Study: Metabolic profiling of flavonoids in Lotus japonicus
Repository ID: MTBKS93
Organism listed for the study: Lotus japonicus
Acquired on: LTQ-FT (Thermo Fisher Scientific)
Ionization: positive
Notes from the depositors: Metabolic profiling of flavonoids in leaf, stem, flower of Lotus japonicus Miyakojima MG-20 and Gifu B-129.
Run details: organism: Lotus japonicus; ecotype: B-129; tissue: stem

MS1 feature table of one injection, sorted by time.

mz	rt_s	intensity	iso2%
1140.2303	2381	1.2e4	-
478.9864	2381	9.6e3	-
958.1211	2381	8.6e3	-
288.0582	2382	1.9e4	-
1370.2677	2382	1.1e4	-
949.1310	2382	8.5e3	-
306.3983	2382	8.5e3	-
963.1164	2383	3.3e4	-
487.0636	2383	2.1e4	-
235.5448	2383	1.2e4	-
306.4007	2383	1.1e4	-
935.1678	2383	9.8e3	-
476.0673	2385	1.2e4	-
480.0644	2385	8.2e3	-
1057.3797	2386	2.3e4	-
309.9975	2387	1.8e4	-
453.1754	2388	1.9e4	-
848.2963	2388	1.2e4	-
271.1878	2389	2.8e4	-
407.1812	2389	9.5e3	-
559.1807	2391	1.1e4	-
235.1803	2393	2.3e4	-
1126.6852	2393	1.0e4	-
249.2059	2396	1.6e4	-
561.8394	2396	1.3e4	-
405.2077	2396	8.8e3	-
531.1107	2396	8.4e3	-
998.3137	2397	2.4e4	-
540.9466	2397	8.9e3	-
905.1736	2399	1.1e4	-
965.1950	2399	1.1e4	-
534.2477	2400	2.5e4	-
436.2904	2400	2.0e4	-
441.2390	2400	1.0e4	-
308.0005	2401	2.0e4	-
393.1154	2401	1.3e4	-
649.2674	2401	1.2e4	-
388.1601	2402	2.9e4	-
309.9975	2402	2.0e4	-
644.3119	2402	1.2e4	-
